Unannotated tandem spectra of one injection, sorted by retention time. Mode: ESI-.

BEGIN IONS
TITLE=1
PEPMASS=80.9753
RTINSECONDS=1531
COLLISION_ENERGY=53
56.211 100
53.022 88
56.306 73
69.921 71
END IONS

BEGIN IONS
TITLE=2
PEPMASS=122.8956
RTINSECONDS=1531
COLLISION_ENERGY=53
91.991 100
122.896 64
54.494 56
66.235 52
83.486 51
61.411 49
61.494 49
68.951 48
END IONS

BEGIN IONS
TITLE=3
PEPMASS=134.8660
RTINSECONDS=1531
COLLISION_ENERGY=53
92.026 100
134.867 72
65.015 47
66.010 17
91.990 8
END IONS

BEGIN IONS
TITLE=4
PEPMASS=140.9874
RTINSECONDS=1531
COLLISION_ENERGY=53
91.993 100
77.973 71
76.277 63
74.180 62
84.377 58
68.203 56
66.895 56
67.367 54
80.153 53
65.652 50
END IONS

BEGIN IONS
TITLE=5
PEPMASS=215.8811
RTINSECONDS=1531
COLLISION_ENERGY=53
61.988 100
123.896 81
122.895 21
108.097 16
55.915 16
126.134 16
141.992 15
136.983 15
98.928 14
END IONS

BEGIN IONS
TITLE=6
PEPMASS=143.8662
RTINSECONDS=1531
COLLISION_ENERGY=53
96.273 100
101.510 92
91.992 89
85.214 83
87.315 81
113.404 81
60.091 76
54.525 67
END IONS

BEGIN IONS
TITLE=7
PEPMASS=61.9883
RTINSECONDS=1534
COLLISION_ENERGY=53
61.988 100
END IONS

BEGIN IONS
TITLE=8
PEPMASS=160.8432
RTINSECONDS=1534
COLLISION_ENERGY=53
160.843 100
153.881 3
158.031 3
91.874 3
131.090 3
138.921 3
END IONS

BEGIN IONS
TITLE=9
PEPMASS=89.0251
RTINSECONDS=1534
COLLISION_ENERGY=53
89.025 100
74.016 2
71.014 2
72.670 2
66.806 2
50.618 2
END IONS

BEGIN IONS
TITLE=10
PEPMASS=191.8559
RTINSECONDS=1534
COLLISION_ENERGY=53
61.988 100
145.864 54
163.874 35
91.991 6
191.856 5
148.955 4
77.963 4
END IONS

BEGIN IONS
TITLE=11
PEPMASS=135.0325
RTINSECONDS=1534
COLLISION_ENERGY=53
92.026 100
135.033 54
65.015 42
66.010 15
89.025 12
END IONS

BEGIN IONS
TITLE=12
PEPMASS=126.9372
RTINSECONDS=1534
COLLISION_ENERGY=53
82.946 100
74.904 13
66.582 13
102.703 13
58.426 12
68.968 12
END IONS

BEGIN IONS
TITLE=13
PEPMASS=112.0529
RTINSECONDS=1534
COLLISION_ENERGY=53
112.053 100
105.709 11
51.543 11
88.177 11
67.048 10
63.252 9
83.471 9
END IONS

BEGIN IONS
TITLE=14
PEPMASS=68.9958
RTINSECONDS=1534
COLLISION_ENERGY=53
50.287 100
52.310 93
60.361 84
54.259 76
END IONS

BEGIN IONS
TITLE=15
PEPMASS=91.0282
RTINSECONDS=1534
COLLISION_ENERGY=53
67.831 100
63.380 83
80.065 83
64.586 81
END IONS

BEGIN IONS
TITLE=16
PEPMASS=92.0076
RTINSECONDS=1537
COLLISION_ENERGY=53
56.921 100
53.250 91
65.662 90
END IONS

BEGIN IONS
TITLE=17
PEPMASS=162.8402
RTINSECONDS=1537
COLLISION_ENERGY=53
162.841 100
61.989 18
121.936 3
60.987 3
END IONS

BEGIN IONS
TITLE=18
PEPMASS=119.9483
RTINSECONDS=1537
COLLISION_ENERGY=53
61.988 100
91.990 6
110.068 3
END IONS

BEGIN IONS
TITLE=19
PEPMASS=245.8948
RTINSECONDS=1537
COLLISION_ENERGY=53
61.988 100
END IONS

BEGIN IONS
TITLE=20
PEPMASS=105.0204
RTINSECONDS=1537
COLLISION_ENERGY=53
59.014 100
91.989 35
91.994 19
60.077 14
END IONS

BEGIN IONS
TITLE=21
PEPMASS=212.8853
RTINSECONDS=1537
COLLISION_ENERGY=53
120.900 100
61.988 88
91.994 17
91.989 11
184.903 11
163.970 9
END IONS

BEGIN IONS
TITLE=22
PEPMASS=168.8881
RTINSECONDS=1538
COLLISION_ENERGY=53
61.988 100
122.896 77
104.294 42
80.270 40
142.443 37
96.824 36
55.926 35
END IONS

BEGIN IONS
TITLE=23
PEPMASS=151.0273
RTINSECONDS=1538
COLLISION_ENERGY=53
151.028 100
91.993 69
116.008 39
60.753 36
104.532 36
51.530 31
END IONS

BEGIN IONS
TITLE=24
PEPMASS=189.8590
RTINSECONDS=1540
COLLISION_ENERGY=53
61.988 100
143.866 71
161.877 46
189.859 7
END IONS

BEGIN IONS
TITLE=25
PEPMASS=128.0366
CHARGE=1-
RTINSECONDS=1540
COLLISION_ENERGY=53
128.037 100
91.990 14
79.990 9
101.061 8
94.125 8
END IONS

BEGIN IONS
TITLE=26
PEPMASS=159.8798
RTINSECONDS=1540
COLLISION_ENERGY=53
141.869 100
159.880 73
61.988 52
91.992 11
128.887 9
END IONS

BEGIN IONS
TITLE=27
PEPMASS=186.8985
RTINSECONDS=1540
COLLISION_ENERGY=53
61.988 100
122.896 35
186.899 9
91.992 8
94.063 4
94.897 4
163.948 3
69.027 3
END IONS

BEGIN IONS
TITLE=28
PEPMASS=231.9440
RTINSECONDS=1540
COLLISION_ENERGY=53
61.988 100
99.927 11
167.835 4
53.983 4
END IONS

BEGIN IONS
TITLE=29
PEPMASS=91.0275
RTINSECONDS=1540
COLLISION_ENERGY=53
77.673 100
56.748 96
53.802 86
END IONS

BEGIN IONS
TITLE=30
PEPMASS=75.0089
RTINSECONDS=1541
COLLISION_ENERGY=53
75.009 100
65.867 10
68.456 10
END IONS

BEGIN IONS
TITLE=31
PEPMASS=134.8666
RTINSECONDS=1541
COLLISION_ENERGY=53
92.026 100
134.867 82
65.014 58
66.010 23
89.025 12
61.958 8
END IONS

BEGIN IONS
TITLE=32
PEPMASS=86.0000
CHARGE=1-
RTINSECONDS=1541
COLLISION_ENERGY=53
69.684 100
66.294 100
64.054 93
72.895 93
END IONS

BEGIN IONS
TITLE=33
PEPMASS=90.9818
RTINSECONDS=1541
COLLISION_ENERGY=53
65.724 100
61.032 91
81.876 90
60.072 82
END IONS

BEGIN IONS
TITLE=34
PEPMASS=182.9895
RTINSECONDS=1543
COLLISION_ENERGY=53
68.996 100
112.987 25
END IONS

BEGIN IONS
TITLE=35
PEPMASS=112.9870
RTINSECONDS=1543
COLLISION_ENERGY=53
68.996 100
112.987 5
END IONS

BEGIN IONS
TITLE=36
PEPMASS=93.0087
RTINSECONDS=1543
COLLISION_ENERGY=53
93.010 100
91.450 71
76.255 66
56.757 64
55.735 55
END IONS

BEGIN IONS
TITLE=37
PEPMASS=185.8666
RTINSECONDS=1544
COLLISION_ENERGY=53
61.988 100
139.874 54
157.885 41
107.114 8
185.868 7
END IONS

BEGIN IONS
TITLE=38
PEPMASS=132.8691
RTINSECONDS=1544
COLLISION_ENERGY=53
132.869 100
68.996 68
62.576 11
83.439 11
99.471 10
70.818 10
70.298 9
91.230 9
END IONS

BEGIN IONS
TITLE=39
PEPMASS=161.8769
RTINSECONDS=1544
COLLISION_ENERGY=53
143.867 100
161.877 88
91.993 27
93.860 21
105.994 20
65.050 17
END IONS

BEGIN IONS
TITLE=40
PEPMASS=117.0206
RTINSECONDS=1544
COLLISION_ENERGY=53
73.030 100
99.927 34
117.021 16
END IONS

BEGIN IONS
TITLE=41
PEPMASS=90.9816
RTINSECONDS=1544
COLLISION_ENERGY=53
86.260 100
66.116 88
80.665 82
END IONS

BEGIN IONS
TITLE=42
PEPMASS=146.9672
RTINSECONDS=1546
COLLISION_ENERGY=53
61.988 100
END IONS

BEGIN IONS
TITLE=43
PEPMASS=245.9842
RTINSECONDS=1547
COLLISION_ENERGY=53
61.988 100
END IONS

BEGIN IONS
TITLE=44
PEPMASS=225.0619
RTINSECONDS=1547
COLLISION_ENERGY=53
61.988 100
104.929 73
87.926 48
91.989 32
221.859 27
160.974 23
166.102 21
197.967 21
END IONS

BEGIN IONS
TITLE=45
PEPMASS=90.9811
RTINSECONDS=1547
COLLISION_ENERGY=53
77.326 100
69.437 92
62.059 86
72.528 83
50.094 78
END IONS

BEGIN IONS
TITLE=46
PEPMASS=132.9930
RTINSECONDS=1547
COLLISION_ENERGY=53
68.996 100
91.993 25
71.014 25
112.987 21
END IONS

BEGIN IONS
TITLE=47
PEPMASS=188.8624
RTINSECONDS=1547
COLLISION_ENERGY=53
61.988 100
124.893 27
142.870 24
160.880 14
167.122 10
62.985 9
64.937 7
END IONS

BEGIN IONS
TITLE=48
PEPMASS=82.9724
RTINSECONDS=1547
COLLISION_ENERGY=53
73.494 100
58.914 97
END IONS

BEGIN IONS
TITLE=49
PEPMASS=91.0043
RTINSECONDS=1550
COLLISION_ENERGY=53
75.269 100
56.304 88
73.133 83
END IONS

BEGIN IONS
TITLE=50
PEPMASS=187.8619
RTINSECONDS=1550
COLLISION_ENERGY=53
61.988 100
141.869 71
159.880 46
187.862 7
END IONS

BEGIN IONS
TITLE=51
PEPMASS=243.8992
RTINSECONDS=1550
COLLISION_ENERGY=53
61.988 100
89.926 3
END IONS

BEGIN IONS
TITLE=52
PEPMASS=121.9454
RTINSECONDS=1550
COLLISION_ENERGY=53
61.988 100
96.610 8
99.818 8
97.354 8
79.175 8
59.907 7
53.577 7
59.654 7
56.418 6
END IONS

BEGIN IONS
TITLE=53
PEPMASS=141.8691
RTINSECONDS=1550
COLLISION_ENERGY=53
91.992 100
114.190 82
78.737 78
137.021 70
58.225 69
68.868 68
92.541 68
114.962 66
74.275 64
69.688 63
END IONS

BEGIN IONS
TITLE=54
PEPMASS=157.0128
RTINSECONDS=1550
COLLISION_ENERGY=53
89.025 100
91.990 58
107.881 31
61.948 25
END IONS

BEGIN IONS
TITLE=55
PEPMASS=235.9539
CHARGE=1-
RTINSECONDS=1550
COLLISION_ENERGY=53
61.988 100
108.888 13
91.989 12
171.862 10
95.910 10
66.940 9
57.933 9
END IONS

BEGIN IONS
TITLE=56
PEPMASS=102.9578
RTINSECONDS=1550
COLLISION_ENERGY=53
91.993 100
85.729 67
END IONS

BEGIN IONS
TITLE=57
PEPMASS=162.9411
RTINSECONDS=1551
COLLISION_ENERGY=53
61.988 100
143.255 14
89.968 12
89.387 12
126.369 12
61.368 11
51.181 10
END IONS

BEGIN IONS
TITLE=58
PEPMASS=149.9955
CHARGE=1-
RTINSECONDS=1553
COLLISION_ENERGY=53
91.991 100
149.996 69
115.408 52
78.353 52
63.200 47
55.606 45
66.637 44
51.169 42
55.865 40
50.007 37
END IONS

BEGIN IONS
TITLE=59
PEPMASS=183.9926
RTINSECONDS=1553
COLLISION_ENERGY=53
68.996 100
69.999 49
113.991 18
112.987 14
57.976 10
91.992 9
57.002 6
55.951 5
END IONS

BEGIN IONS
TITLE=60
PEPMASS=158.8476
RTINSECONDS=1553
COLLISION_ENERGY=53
158.848 100
91.991 75
67.683 45
71.944 41
125.202 39
88.253 36
END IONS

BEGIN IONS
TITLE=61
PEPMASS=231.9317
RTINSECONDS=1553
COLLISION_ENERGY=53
61.988 100
99.927 11
189.156 4
56.046 4
END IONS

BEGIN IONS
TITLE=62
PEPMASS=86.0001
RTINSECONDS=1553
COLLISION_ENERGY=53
86.000 100
75.244 23
62.292 21
53.851 21
END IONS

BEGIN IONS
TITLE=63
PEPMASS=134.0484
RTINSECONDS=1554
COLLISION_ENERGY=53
134.048 100
107.038 32
127.904 22
91.991 21
93.911 18
71.980 15
END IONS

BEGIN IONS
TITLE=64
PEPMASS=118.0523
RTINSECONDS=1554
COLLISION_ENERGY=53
91.991 100
96.742 55
74.025 53
57.208 51
55.996 35
END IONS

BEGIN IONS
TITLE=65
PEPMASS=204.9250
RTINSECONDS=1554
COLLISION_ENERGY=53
61.988 100
91.993 17
107.092 12
130.556 12
79.560 10
57.849 10
69.138 9
END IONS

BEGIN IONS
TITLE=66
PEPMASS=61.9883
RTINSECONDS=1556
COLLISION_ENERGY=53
61.988 100
END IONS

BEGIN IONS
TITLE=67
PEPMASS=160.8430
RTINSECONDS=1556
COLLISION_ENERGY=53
160.843 100
87.913 3
60.093 2
59.179 2
68.546 2
54.198 2
END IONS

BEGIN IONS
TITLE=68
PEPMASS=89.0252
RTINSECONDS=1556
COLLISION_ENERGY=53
89.025 100
71.014 4
64.913 3
61.536 3
63.747 3
75.342 3
50.190 3
58.307 3
53.486 3
END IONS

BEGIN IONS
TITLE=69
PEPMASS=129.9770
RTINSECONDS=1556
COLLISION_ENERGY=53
61.988 100
END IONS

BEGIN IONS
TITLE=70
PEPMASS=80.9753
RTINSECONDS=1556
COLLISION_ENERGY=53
63.257 100
76.750 99
END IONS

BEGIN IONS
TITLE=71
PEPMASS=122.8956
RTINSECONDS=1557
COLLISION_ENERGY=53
82.632 100
53.116 86
58.791 84
53.129 73
57.048 71
END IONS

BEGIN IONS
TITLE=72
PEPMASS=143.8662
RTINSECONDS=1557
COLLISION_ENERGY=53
94.459 100
120.588 98
55.533 95
62.431 92
90.974 90
52.068 83
END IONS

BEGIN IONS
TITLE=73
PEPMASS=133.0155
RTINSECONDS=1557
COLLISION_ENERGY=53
68.996 100
115.005 33
79.016 15
END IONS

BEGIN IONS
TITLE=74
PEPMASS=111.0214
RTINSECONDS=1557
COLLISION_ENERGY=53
91.992 100
107.612 91
73.075 72
END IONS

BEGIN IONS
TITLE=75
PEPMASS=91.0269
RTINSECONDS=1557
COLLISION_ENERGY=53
61.212 100
56.910 99
68.472 98
52.513 91
52.516 87
END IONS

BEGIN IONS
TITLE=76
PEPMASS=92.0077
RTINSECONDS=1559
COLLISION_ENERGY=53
75.615 100
52.599 92
70.543 89
50.530 85
END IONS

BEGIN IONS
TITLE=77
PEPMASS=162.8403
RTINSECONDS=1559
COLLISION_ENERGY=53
162.840 100
61.988 23
108.206 3
78.912 2
57.702 2
60.378 2
50.363 2
50.813 2
54.347 2
END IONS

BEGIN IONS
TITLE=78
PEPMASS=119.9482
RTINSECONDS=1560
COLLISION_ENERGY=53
61.988 100
91.993 3
END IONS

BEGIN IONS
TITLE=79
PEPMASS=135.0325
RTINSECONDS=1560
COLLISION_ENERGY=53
92.026 100
135.033 66
65.015 50
66.010 18
89.025 16
91.996 8
53.024 8
END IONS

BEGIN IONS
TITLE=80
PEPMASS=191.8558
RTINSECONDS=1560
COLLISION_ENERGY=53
61.988 100
145.864 59
163.874 33
63.993 6
191.858 5
91.990 5
110.054 4
158.929 4
114.005 4
101.119 4
END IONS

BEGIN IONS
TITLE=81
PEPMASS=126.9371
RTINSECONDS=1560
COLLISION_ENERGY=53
82.947 100
82.223 15
59.333 14
88.797 14
52.956 13
60.849 12
51.672 11
57.253 11
END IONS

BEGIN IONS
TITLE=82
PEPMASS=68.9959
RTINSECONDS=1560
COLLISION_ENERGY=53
69.010 100
END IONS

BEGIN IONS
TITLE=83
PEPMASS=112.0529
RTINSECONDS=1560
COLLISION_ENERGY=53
112.053 100
67.249 10
97.741 9
76.806 9
75.245 9
50.161 8
54.212 8
END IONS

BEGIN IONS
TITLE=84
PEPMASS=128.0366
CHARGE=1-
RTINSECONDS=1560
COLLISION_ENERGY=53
84.944 100
104.421 22
64.212 18
66.834 17
69.251 17
61.037 16
51.830 15
50.166 14
END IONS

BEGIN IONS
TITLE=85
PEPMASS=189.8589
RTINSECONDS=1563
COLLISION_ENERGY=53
61.988 100
143.867 59
161.877 40
189.860 6
END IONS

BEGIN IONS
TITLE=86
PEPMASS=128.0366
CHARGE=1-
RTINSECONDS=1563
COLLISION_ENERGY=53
128.037 100
91.991 5
73.083 4
80.090 4
END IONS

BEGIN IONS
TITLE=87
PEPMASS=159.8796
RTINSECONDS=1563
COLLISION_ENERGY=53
141.869 100
159.880 76
61.988 43
91.993 12
91.989 10
107.013 8
END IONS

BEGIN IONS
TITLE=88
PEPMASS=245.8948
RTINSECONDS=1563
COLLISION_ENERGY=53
61.988 100
END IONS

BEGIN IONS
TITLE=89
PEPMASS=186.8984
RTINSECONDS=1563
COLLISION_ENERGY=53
61.988 100
122.896 45
91.992 10
186.899 9
172.033 5
84.982 4
107.978 4
END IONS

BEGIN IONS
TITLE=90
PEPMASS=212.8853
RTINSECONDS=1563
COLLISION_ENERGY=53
120.900 100
61.988 90
184.903 18
91.989 12
195.809 10
END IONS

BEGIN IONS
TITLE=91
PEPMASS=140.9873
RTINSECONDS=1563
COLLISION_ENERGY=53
129.789 100
91.350 88
66.160 81
83.889 80
68.532 80
53.427 76
67.214 74
53.611 68
51.961 65
END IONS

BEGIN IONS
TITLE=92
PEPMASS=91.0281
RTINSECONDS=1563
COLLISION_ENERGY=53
70.127 100
60.123 100
76.235 96
66.500 95
56.445 91
81.862 90
56.987 90
53.161 86
END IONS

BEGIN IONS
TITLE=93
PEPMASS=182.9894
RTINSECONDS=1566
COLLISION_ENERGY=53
68.996 100
112.987 26
END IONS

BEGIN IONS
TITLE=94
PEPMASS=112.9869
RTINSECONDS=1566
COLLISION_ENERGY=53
68.996 100
112.987 5
END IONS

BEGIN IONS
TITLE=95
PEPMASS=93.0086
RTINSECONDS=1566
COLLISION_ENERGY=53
65.015 100
END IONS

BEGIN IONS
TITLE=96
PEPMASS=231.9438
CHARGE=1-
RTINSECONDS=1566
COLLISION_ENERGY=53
61.988 100
99.927 9
91.992 5
135.022 4
136.155 4
50.051 3
END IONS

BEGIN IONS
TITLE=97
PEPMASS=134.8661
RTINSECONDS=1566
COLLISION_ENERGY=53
92.026 100
134.867 66
65.015 44
89.025 12
66.010 11
117.874 8
END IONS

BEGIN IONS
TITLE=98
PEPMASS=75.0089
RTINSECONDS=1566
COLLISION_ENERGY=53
75.009 100
72.485 16
69.368 13
END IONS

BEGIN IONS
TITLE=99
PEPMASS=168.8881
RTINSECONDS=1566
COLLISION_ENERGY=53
61.989 100
91.990 75
122.896 45
71.918 25
END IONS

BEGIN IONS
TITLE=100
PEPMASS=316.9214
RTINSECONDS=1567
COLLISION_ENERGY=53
61.988 100
101.916 10
228.836 9
271.725 9
250.193 8
END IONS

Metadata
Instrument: Thermo Q Exactive Orbitrap
This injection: run type: pooled QC; sample source: Quality Control; chromatography: HILIC; Merck SeQuant ZIC-HILIC (150 x 2.1 mm, 5 µm); material: Duodenum
Study: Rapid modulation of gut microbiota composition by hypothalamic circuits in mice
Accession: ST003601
